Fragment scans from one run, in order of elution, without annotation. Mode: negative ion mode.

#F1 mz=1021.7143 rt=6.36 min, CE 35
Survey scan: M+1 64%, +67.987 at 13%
105.013: 156
105.017: 141
112.956: 160
146.176: 174
226.878: 197
236.741: 239
253.989: 201
269.248: 215
281.247: 999
293.209: 267
545.908: 275

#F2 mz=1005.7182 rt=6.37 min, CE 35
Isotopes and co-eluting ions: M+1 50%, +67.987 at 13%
124.122: 299
172.007: 394
174.980: 376
196.210: 363
208.759: 397
240.806: 465
254.096: 500
273.048: 418
281.247: 999
523.971: 508
611.604: 484

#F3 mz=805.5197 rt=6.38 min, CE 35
102.956: 90
105.063: 32
125.096: 94
153.817: 43
174.983: 42
215.159: 58
237.067: 45
259.754: 58
270.213: 52
281.247: 99
297.242: 85
318.884: 59
475.769: 64
493.493: 57
609.503: 67
627.518: 999
687.538: 170
759.614: 554

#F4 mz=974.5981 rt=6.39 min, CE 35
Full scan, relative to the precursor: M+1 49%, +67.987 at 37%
104.111: 93
106.980: 103
112.985: 471
117.085: 118
134.944: 124
138.072: 140
191.059: 149
222.140: 206
247.980: 174
281.247: 200
329.096: 200
445.690: 193
460.020: 199
592.648: 199
716.130: 180
860.606: 999

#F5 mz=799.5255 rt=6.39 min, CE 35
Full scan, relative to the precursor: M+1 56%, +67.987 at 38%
96.959: 999
96.969: 143
99.022: 60
112.985: 104
135.144: 79
163.071: 86
163.112: 116
168.047: 80
206.112: 93
223.823: 105
239.164: 92
287.196: 100
457.402: 119
551.565: 135
566.334: 132
799.526: 459

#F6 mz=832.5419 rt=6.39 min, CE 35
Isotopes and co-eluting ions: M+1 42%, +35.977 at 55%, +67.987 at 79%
88.071: 170
98.039: 169
112.985: 302
114.009: 220
121.058: 211
129.975: 558
138.937: 246
189.994: 294
317.386: 313
395.833: 310
537.960: 379
629.961: 314
688.542: 469
786.445: 999
813.118: 365

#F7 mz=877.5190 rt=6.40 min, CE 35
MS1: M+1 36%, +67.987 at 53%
115.961: 40
146.960: 568
167.806: 60
174.955: 999
189.159: 70
223.750: 71
228.255: 69
256.123: 63
286.758: 68
388.454: 62
453.337: 70
537.849: 72
699.557: 322
741.602: 213
831.652: 213

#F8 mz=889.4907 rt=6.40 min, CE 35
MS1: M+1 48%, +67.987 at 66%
98.990: 129
110.975: 222
113.870: 133
186.928: 445
186.980: 230
300.936: 234
344.922: 260
397.887: 239
687.540: 564
762.430: 490
821.507: 999

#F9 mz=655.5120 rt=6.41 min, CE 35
104.949: 983
165.208: 809
247.083: 837
340.350: 772
344.362: 794
460.652: 999
493.689: 976
551.810: 759

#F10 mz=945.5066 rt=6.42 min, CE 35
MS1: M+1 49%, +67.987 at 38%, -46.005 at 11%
104.913: 36
112.061: 38
116.024: 42
142.153: 48
146.960: 272
174.955: 999
175.163: 51
222.282: 67
242.942: 226
279.760: 56

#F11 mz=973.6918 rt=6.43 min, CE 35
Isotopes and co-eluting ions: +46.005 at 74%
101.114: 439
135.165: 883
149.128: 528
162.151: 748
183.963: 639
295.327: 717
319.108: 655
416.358: 748
419.153: 775
435.192: 758
539.388: 843
611.576: 830
632.211: 745
795.565: 791
843.623: 999
868.955: 808

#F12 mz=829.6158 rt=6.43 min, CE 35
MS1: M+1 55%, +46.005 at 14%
88.938: 55
97.967: 60
103.083: 57
109.986: 74
115.126: 80
122.162: 67
180.962: 91
185.117: 123
239.958: 108
246.248: 89
279.232: 154
281.247: 301
285.772: 115
330.090: 112
379.291: 108
530.582: 112
565.370: 206
566.503: 132
638.443: 131
639.695: 133
779.380: 128
829.617: 999

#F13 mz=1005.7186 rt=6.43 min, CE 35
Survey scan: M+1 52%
105.054: 296
115.886: 331
121.074: 307
122.047: 299
124.042: 295
137.159: 430
144.967: 321
281.246: 999
365.264: 483
560.221: 487
989.661: 581

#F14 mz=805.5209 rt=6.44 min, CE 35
102.956: 322
132.921: 32
147.031: 32
168.042: 38
217.972: 36
360.148: 48
549.216: 41
584.960: 58
627.518: 999
645.902: 42
687.541: 224
712.737: 44
759.613: 495

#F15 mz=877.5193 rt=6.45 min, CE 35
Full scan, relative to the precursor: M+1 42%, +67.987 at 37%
118.965: 90
146.960: 540
174.955: 999
189.007: 33
545.484: 30
699.561: 86
741.604: 108
752.627: 34
831.657: 70

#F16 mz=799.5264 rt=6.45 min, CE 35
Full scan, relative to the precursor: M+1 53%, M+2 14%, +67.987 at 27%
96.959: 999
96.969: 145
201.778: 39
264.300: 41
361.310: 47
366.762: 45
687.540: 113
799.527: 446

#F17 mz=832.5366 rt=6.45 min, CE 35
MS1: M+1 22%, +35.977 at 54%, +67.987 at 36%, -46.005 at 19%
107.043: 154
120.003: 150
129.975: 557
134.839: 162
145.078: 176
149.932: 170
200.219: 200
225.827: 220
240.911: 245
299.856: 195
362.155: 225
458.737: 246
573.628: 271
634.586: 252
651.903: 262
688.545: 999
780.795: 280
786.445: 767

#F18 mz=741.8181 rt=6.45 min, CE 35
84.107: 106
87.021: 111
103.892: 174
133.103: 187
182.883: 225
200.212: 218
278.838: 211
370.833: 244
512.021: 258
609.183: 247
689.546: 999
698.230: 309
714.998: 258

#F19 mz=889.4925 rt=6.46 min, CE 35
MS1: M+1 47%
106.880: 219
129.091: 248
132.919: 262
170.893: 323
181.996: 301
290.238: 317
291.023: 334
302.233: 438
551.788: 372
607.451: 349
687.540: 999
821.509: 811
871.685: 328

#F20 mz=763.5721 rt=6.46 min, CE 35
87.988: 36
92.033: 39
115.877: 45
141.140: 48
151.010: 46
212.056: 60
288.944: 71
607.684: 69
627.517: 171
628.521: 999
652.218: 68
687.541: 430
702.537: 94
718.571: 491

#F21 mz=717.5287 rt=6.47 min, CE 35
99.009: 999
129.038: 617
171.932: 630
174.886: 654
326.348: 646
328.003: 599
653.872: 651

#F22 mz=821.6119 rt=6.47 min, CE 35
137.153: 401
151.029: 463
163.921: 512
735.658: 559
821.608: 999

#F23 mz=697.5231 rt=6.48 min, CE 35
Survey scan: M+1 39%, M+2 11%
189.838: 524
283.262: 999
293.210: 885
351.003: 570
430.272: 690

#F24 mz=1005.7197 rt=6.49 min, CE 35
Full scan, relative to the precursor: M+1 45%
104.085: 446
119.874: 569
203.086: 708
256.267: 767
281.247: 999
680.888: 718
722.044: 803
723.590: 776
842.915: 828

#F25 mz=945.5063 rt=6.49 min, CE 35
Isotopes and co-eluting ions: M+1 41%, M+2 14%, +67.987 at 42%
146.960: 270
161.191: 39
174.955: 999
203.764: 40
242.942: 278
297.002: 50
513.786: 46
724.682: 56

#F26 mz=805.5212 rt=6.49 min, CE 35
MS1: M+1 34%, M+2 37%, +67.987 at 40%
102.956: 312
155.887: 32
168.042: 49
169.867: 32
215.927: 35
243.896: 41
259.958: 41
290.832: 40
547.210: 46
627.518: 999
687.542: 189
706.037: 48
708.545: 42
708.960: 39
759.614: 492
792.277: 47

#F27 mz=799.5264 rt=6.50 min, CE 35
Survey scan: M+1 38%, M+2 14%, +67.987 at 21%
96.959: 999
96.969: 170
97.130: 39
102.035: 38
259.847: 60
284.921: 65
799.527: 528

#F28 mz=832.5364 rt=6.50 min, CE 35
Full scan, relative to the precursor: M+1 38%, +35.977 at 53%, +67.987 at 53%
112.866: 167
129.975: 738
153.094: 220
202.761: 238
210.884: 272
247.012: 261
259.271: 255
329.056: 293
413.845: 290
415.434: 283
654.346: 407
688.545: 899
786.444: 999

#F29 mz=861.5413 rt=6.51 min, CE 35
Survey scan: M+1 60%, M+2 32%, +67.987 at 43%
100.933: 191
130.983: 642
158.977: 999
164.977: 200
211.124: 210
248.201: 212
306.675: 180
322.197: 192
391.271: 257
430.045: 204
538.806: 191
604.700: 211
755.514: 414

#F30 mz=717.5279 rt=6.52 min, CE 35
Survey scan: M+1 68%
99.009: 999
101.071: 147
105.041: 158
105.046: 138

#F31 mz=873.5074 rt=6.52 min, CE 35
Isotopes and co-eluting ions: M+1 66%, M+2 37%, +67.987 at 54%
102.956: 951
131.116: 151
133.984: 171
162.065: 221
185.927: 220
488.266: 224
531.351: 233
687.542: 999

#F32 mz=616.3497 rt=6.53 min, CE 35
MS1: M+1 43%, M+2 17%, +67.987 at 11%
117.037: 43
307.780: 47
371.344: 46
375.238: 69
376.240: 171
412.900: 47
436.149: 45
443.183: 51
463.287: 94
480.296: 138
481.297: 999
553.066: 47
571.347: 883

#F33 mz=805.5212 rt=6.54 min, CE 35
102.956: 94
164.827: 31
571.540: 38
599.633: 42
613.704: 34
627.518: 999
685.942: 37
687.544: 134
759.614: 503

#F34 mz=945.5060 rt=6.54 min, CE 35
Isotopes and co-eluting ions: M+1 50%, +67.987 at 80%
97.911: 67
100.128: 80
103.001: 79
112.985: 79
130.910: 97
145.006: 105
146.960: 298
148.107: 95
160.093: 105
174.955: 999
186.156: 113
204.034: 118
242.942: 201
253.275: 134
272.130: 118
555.409: 144

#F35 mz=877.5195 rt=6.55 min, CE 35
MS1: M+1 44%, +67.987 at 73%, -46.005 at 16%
94.111: 63
100.933: 119
115.020: 88
124.137: 95
127.109: 93
128.997: 85
133.072: 87
136.010: 89
142.903: 122
146.960: 603
174.955: 999
176.786: 130
229.081: 131
278.786: 139
316.217: 130
365.369: 125
699.557: 484
741.603: 587
809.613: 259
812.964: 145
831.652: 457

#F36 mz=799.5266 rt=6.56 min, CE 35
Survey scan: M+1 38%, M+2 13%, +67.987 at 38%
92.915: 171
96.959: 999
96.969: 235
105.962: 206
107.883: 206
112.985: 424
127.147: 259
185.050: 366
238.863: 318
281.243: 377
437.082: 402
549.057: 329
571.434: 376
628.434: 364

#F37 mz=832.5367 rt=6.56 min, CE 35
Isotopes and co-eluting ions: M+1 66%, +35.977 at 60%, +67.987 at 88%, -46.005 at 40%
94.051: 359
95.089: 271
109.918: 430
112.985: 368
121.016: 463
153.889: 483
277.803: 572
538.670: 644
558.423: 571
603.380: 590
786.443: 999

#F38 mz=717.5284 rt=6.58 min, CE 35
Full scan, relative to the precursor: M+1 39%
83.044: 274
88.876: 283
96.935: 242
99.009: 999
102.896: 336
109.048: 292
195.032: 267
237.115: 288
267.135: 308
303.939: 271
339.140: 330
402.031: 288
695.919: 293

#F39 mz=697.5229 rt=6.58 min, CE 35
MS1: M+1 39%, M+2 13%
155.991: 501
222.845: 510
480.295: 999
520.076: 593
521.776: 557
612.392: 516
620.096: 567
634.690: 562

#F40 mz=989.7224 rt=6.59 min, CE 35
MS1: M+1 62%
103.113: 509
104.875: 502
114.036: 644
142.979: 657
148.125: 799
155.854: 698
183.234: 771
197.835: 865
270.701: 910
383.469: 999
480.878: 904
704.143: 998
918.180: 949

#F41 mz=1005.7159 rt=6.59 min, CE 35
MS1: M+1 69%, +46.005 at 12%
136.832: 659
140.986: 648
149.817: 725
152.099: 548
158.147: 621
281.246: 973
331.193: 820
366.144: 852
437.453: 941
497.741: 977
663.953: 807
683.028: 782
691.501: 999
960.092: 929
987.299: 901

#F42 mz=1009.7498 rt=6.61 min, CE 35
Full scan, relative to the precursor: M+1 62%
103.988: 295
160.138: 486
204.211: 452
237.759: 460
246.224: 509
281.247: 999
282.840: 494
418.805: 595
440.079: 594
677.798: 569
826.990: 730

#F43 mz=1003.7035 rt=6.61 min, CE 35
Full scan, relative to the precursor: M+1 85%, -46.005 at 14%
104.935: 525
200.018: 813
251.023: 963
377.129: 999
536.904: 961

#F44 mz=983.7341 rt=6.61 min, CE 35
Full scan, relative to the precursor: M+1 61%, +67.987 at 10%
113.050: 464
116.927: 560
120.009: 539
124.834: 571
141.856: 643
157.916: 739
202.805: 759
442.968: 999
450.997: 841
453.201: 783

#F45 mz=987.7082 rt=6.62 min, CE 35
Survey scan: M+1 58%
103.037: 426
133.910: 667
183.222: 675
188.822: 786
233.106: 849
281.247: 871
468.551: 987
471.046: 864
838.990: 999

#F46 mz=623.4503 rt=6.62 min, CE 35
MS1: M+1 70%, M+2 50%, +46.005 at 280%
77.098: 752
105.143: 999
113.036: 860
190.026: 870
218.879: 900
235.820: 740
301.795: 819
408.802: 919

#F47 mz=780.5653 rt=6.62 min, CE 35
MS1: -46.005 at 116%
98.093: 416
113.867: 519
138.941: 667
148.046: 757
255.232: 999
261.717: 842
282.726: 804

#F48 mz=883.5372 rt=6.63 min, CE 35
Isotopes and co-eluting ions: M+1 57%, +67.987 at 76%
102.999: 437
112.985: 999
130.128: 573
231.073: 710
435.884: 828

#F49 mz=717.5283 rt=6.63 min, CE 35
83.066: 858
115.133: 769
165.184: 796
204.876: 832
207.903: 886
272.719: 999
552.828: 839
578.632: 813

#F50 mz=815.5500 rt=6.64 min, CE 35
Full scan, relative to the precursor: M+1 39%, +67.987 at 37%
102.072: 266
109.063: 283
112.985: 999
164.889: 464
189.170: 424
208.853: 417
255.230: 463
266.839: 515
539.109: 494
636.119: 549
687.542: 849

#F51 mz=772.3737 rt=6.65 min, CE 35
100.933: 222
108.064: 34
112.876: 34
115.920: 141
118.979: 39
129.143: 40
158.974: 373
207.952: 56
274.886: 57
338.832: 68
346.161: 59
386.742: 59
407.342: 57
462.284: 604
560.299: 66
594.381: 999
726.477: 475
766.600: 62

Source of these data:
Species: Homo sapiens
Instrument: Obitrap ID-X Tribrid
Study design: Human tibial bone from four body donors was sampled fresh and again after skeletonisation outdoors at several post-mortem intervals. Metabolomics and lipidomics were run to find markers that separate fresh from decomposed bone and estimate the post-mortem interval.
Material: tibial bone
Clinical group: deceased body donor
Time: 2-10 days (fresh, pre-placement)
Method: HILIC, negative ESI, metabolomics
Decomposition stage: Fresh
Dataset: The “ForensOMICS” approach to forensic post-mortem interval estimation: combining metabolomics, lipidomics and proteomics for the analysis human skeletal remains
